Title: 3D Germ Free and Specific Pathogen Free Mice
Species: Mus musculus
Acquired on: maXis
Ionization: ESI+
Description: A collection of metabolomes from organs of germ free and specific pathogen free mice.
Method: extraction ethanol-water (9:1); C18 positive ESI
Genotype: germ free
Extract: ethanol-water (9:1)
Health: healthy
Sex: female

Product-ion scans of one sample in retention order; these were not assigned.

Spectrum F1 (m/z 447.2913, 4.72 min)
High (> 33 %): 447.2889. Mid (8–33 %): 149.0594	188.9602	201.0900	206.1275	227.1252	266.9664	290.9180	296.8268	310.9854	312.9093	326.3745	330.9693	334.9484	337.2167	339.2148	370.9946	445.2799.

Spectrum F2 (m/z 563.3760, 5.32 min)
High (> 33 %): 563.3757. Mid (8–33 %): 172.1112	201.1294	209.1120	234.1468	275.0260	280.1828	287.1566	288.9615	290.8434	300.9232	305.0545	336.8392	376.9955	428.2231	486.6782	487.0598	560.7411.

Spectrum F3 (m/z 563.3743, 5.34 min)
High (> 33 %): 563.3754. Mid (8–33 %): 118.9118	128.9521	135.0011	234.0433	278.9164	284.9174	317.0074	354.0471	379.0243	395.2393	449.0629	472.7980	483.9804	514.9862	525.9106	526.0110	559.8234.

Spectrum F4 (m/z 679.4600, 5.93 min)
High (> 33 %): 679.4617. Mid (8–33 %): 86.0948	97.0682	128.9704	175.1367	232.8289	234.1745	290.9692	343.2324	395.0345	426.7852	430.7078	440.8244	480.0535	507.1544	514.9962	535.0961	661.9585.

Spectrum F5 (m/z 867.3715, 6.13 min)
High (> 33 %): 453.1664. Mid (8–33 %): 186.0260	417.0466	424.1318	437.1974	454.1700	455.1671	456.1509	626.9991	641.3560	645.0665	669.1115. Low (≤ 8 %): 416.1256	523.2157	597.0718	709.0521	765.0050	863.0378.

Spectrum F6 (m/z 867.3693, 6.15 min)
High (> 33 %): 453.1662. Mid (8–33 %): 437.1926	454.1700	455.1645	456.1691. Low (≤ 8 %): 140.0691	160.9994	238.8730	239.1130	265.2932	279.1225	328.2915	449.7206	453.5479	514.9821	542.9967	686.9429	732.1086.

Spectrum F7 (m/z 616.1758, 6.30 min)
High (> 33 %): 616.1774. Mid (8–33 %): 555.1677	557.1636	558.1640	614.1786. Low (≤ 8 %): 101.0588	302.3147	357.0237	397.9713	403.0754	411.1532	450.2817	460.2404	480.2100	497.1407	499.1460	557.2778	559.1622.

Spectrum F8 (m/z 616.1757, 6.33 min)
High (> 33 %): 557.1599	616.1758. Mid (8–33 %): 558.1627	559.1680	614.1921. Low (≤ 8 %): 114.9248	203.1785	340.8349	373.1956	401.0144	459.1404	543.1428	555.1659	556.2783	585.6829	601.1345	602.5927	612.9180.

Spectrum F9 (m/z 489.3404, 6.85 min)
High (> 33 %): 489.3374. Mid (8–33 %): 97.9316	123.0417	181.0626	219.0142	297.2137	315.2801	319.1817	335.2138	365.1379	371.1613	384.1655	401.1729	419.1776	420.1764	442.1893	486.5113	486.7261.

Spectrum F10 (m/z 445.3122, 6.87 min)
High (> 33 %): 445.3153. Mid (8–33 %): 214.1407	250.9390	251.1217	298.9058	334.7919	362.8348	400.2349. Low (≤ 8 %): 286.9073	299.1877	304.0554	322.3362	358.1586	393.3802	401.1656	405.1570	412.7909	437.1789.

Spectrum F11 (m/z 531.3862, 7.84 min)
High (> 33 %): 531.3857. Mid (8–33 %): 123.9410	164.9293	175.0340	194.9419	229.1128	231.0154	263.1897	283.8584	297.2381	319.0578	339.1490	350.7153	352.2581	384.2517	470.3035	529.5416. Low (≤ 8 %): 465.9295.

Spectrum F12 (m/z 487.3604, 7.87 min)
High (> 33 %): 487.3569. Mid (8–33 %): 184.0709	242.2861	371.1746	403.0272	427.1297. Low (≤ 8 %): 98.9810	198.8945	256.0154	298.2773	301.0094	309.1372	310.8521	316.1951	359.8384	393.9877	427.2118	436.9135.

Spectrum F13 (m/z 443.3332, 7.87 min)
High (> 33 %): 443.3332. Mid (8–33 %): 311.3009	330.9766. Low (≤ 8 %): 103.0465	118.9205	149.1274	173.1350	261.1297	265.1733	267.0834	344.2196	364.3245	385.1716	386.2413	405.9576	423.1580	439.8643.

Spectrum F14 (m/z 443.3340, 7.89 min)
High (> 33 %): 443.3344. Mid (8–33 %): 150.1292	153.0883	157.0388	293.1872	343.2171	347.0541	349.3650. Low (≤ 8 %): 175.0392	181.1216	275.1513	297.2379	311.1887	317.1962	329.2466	363.2559	385.1892	423.8452.

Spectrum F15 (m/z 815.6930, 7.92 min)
High (> 33 %): 184.0708. Mid (8–33 %): 148.1192	185.0810	225.1612	233.1712	363.2894	365.2319	422.2753	429.2275	513.0846	605.5555	628.5416	629.5618	634.1923	684.2050	751.0654	756.5283	758.5529.

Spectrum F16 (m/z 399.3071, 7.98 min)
High (> 33 %): 399.3054. Mid (8–33 %): 101.0966	123.0508	123.0750	124.9389	140.0692	149.1324	157.0714	169.0996	210.8953	283.1054	296.3008	297.2964	313.9724	332.9943	342.2643	359.9066	379.3113.

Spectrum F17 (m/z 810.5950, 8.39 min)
High (> 33 %): 184.0760. Mid (8–33 %): 86.0966	208.0012	227.1253	341.3057	360.2687	418.7414	483.2994	539.3760	554.2364	561.4761	626.5268	627.5345	629.5423	697.5025	753.5794	772.0592	808.6216.

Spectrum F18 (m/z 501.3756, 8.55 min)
High (> 33 %): 501.3734. Mid (8–33 %): 90.0569	95.0846	135.0081	158.9728	162.9981	171.9522	198.9982	218.1914	223.1344	235.0267	239.9803	266.0772	443.1222. Low (≤ 8 %): 364.9774	375.0797	388.2715	402.2493.

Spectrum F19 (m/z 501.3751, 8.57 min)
High (> 33 %): 501.3754. Mid (8–33 %): 90.9798	133.0680	194.0298	319.1287	322.8289	384.0606	386.1945	411.5036	422.7697	458.2762	467.9095. Low (≤ 8 %): 307.2772	311.1396	361.2463	428.7581	482.0410	499.3677.

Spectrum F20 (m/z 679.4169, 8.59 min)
High (> 33 %): 679.4194. Mid (8–33 %): 86.0966	184.0712	208.0844	249.1413	271.0616	310.2009	313.2718	321.2427	351.2628	367.1722	379.2902	379.3654	380.2875	421.2346	434.1965	503.0306	676.4769.

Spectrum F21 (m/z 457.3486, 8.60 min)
High (> 33 %): 457.3485. Mid (8–33 %): 152.9974	191.0675	209.1927	218.9351	223.0931	258.0552	259.0525	272.8417	313.9971	319.1431	332.1496	333.2917	337.2080	354.1898	356.1903	441.3293	455.2219.

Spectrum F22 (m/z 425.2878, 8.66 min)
High (> 33 %): 425.2860. Mid (8–33 %): 324.3221. Low (≤ 8 %): 131.0829	143.1085	145.0053	161.0297	185.9556	190.0165	256.1714	259.0492	261.1523	275.1169	301.1452	324.3631	336.8941	370.3213	386.1985	387.8840.

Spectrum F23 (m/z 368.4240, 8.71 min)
High (> 33 %): 324.3264	368.4243. Mid (8–33 %): 79.0552	183.1903	184.0691	184.1745	211.1438	231.0155	252.1753	264.2786	265.2708	305.6906	321.2704	325.3291	326.3376	335.2872	349.3210. Low (≤ 8 %): 327.0073.

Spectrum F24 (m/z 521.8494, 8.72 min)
High (> 33 %): 87.0441	379.2850	519.2565	520.2666. Mid (8–33 %): 203.1448	212.0141	231.8744	247.0780	267.2202	273.2557	381.3195	403.3031	406.2186	408.2644	457.2645	501.2447	519.3458	519.4265.

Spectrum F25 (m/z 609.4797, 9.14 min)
High (> 33 %): 327.2266. Mid (8–33 %): 198.0796	267.1940	315.0722	327.0897	327.1329	328.2317	329.2280	337.2737	347.2580	371.1786	403.3148	475.2698	530.4205. Low (≤ 8 %): 158.9654	323.3257	421.3691	427.1504.

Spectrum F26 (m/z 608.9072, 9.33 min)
High (> 33 %): 87.0447	106.9632	175.1338	177.1388	200.1193	210.1192	224.0172	229.1528	251.1973	319.2003	327.2045	342.1940	381.3069	439.3391	446.7113	512.2787	533.3079	565.5621.

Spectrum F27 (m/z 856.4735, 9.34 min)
High (> 33 %): 305.9807. Mid (8–33 %): 158.1293	162.9067	268.0067	284.8134	290.9789	306.9793	322.0114	335.2139	391.3248	547.6523	553.5013	563.2716	633.1862	699.3563	741.2532	852.5521	856.4774.

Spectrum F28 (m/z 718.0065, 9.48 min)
High (> 33 %): 184.0725	186.1214. Mid (8–33 %): 117.0935	165.1190	175.1321	183.9523	189.0775	204.0976	215.1396	233.1720	234.1742	244.1648	284.8235	291.2116	291.2503	302.7086	578.5319	616.1752.

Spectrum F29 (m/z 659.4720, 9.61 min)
High (> 33 %): 659.4650. Mid (8–33 %): 87.0472	119.0897	255.1574	293.1261	311.2870	312.3084	458.2720	489.2648	489.9158	495.2578	551.3245	557.7469	617.1826	629.3560	653.2512	657.4398	657.5209.

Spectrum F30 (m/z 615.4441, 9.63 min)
High (> 33 %): 615.4449. Mid (8–33 %): 87.0461	598.2331. Low (≤ 8 %): 207.1275	297.1796	323.1182	357.0646	361.2689	366.1175	391.1911	425.1558	458.3356	501.1682	585.5914	595.0479	611.9340	612.3865	613.3412.
